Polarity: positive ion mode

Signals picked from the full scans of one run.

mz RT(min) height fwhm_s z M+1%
469.116 7.23 2.8e4 3 - -
429.780 7.23 2.5e4 3 2 44
263.237 7.23 1.9e4 3 1 18
470.544 7.23 1.5e4 3 - -
953.620 7.23 1.5e4 3 1 56
471.921 7.23 1.4e4 2 - -
987.567 7.23 1.3e4 3 1 47
423.285 7.23 1.2e4 3 - -
355.287 7.23 1.2e4 3 - -
716.593 7.23 1.2e4 2 1 56
478.318 7.23 1.1e4 2 - -
245.224 7.23 1.0e4 4 - -
282.143 7.23 9.7e3 3 - -
244.654 7.23 7.9e3 4 - -
736.936 7.23 7.7e3 3 2 104
908.544 7.23 5.3e3 3 1 65
421.794 7.23 5.1e3 2 2 63
355.283 7.24 1.1e4 4 1 29
282.140 7.24 9.8e3 3 - -
388.391 7.24 6.0e3 4 1 31
563.277 7.24 4.7e3 5 - -
283.141 7.24 8.8e3 2 - -
439.236 7.24 4.7e3 3 - -
341.305 7.25 3.5e4 13 - -
508.784 7.25 2.2e4 2 - -
506.323 7.25 2.1e4 3 2 53
674.438 7.25 3.9e3 3 2 73
441.781 7.25 3.6e4 3 2 50
273.667 7.25 2.9e4 4 2 40
546.340 7.25 2.3e4 3 1 22
274.676 7.25 9.3e3 3 2 38
354.297 7.25 6.7e3 6 - -
882.551 7.25 5.8e3 2 - -
462.803 7.25 5.1e3 3 1 44
261.133 7.25 3.9e3 2 - -
209.120 7.26 3.9e4 3 2 26
287.236 7.26 2.5e4 3 1 18
463.239 7.26 1.4e4 3 - -
361.272 7.26 1.2e4 2 1 27
269.227 7.26 8.4e3 2 - -
433.792 7.26 5.3e3 3 2 66
288.239 7.26 4.9e3 3 - -
592.330 7.26 4.3e3 4 1 34
500.434 7.26 4.1e3 4 - -
398.760 7.26 4.0e3 4 2 60
201.130 7.26 4.7e3 3 - -
445.122 7.27 6.4e3 3 - -
282.277 7.27 6.2e3 3 - -
417.237 7.27 4.1e3 4 - -
485.112 7.27 1.1e4 3 1 37
496.340 7.28 1.4e4 4 1 18
534.358 7.28 3.9e4 2 1 23
104.106 7.28 2.3e4 6 - -
317.178 7.28 1.5e4 3 1 20
556.337 7.28 5.5e3 2 - -
477.228 7.28 4.1e3 3 - -
197.173 7.29 1.6e4 15 - -
335.151 7.29 9.6e3 3 - -
560.374 7.29 6.8e3 4 1 28
752.521 7.29 4.7e3 7 - -
123.040 7.29 4.0e3 4 - -
598.383 7.30 2.4e4 2 1 29
538.386 7.30 1.1e4 4 - -
421.275 7.30 5.4e3 3 - -
265.650 7.30 2.0e4 3 2 27
471.284 7.30 5.8e3 6 - -
570.277 7.30 4.9e3 17 - -
751.408 7.30 4.6e3 3 - -
498.313 7.30 4.2e3 2 2 56
487.250 7.31 1.1e4 3 - -
492.745 7.31 1.2e4 2 - -
320.331 7.31 1.1e4 3 1 24
429.781 7.32 9.9e3 3 2 44
442.789 7.32 2.3e4 3 2 43
884.565 7.32 4.7e3 3 1 56
434.799 7.32 4.2e3 2 2 74
319.195 7.33 2.8e4 3 1 20
551.396 7.33 2.8e4 2 2 61
246.228 7.33 2.2e4 2 - -
411.202 7.33 1.2e4 3 1 30
459.772 7.33 1.1e4 4 2 64
548.405 7.33 9.4e3 4 2 48
576.912 7.33 8.3e3 3 1 28
360.220 7.33 7.1e3 3 - -
556.371 7.33 7.0e3 4 - -
539.161 7.33 7.0e3 4 1 45
523.186 7.33 4.5e3 4 - -
340.394 7.33 4.4e3 4 - -
131.001 7.33 4.2e3 4 - -
619.924 7.33 4.2e3 2 - -
536.407 7.33 2.9e4 3 - -
440.240 7.33 2.2e4 3 1 17
366.270 7.33 2.1e4 3 2 64
189.131 7.33 1.9e4 3 2 35
423.259 7.33 1.9e4 3 1 34
206.107 7.33 1.8e4 3 2 27
393.230 7.33 1.5e4 3 1 23
456.226 7.33 1.5e4 3 1 20
265.250 7.33 1.1e4 4 1 14
383.248 7.33 1.1e4 2 2 47
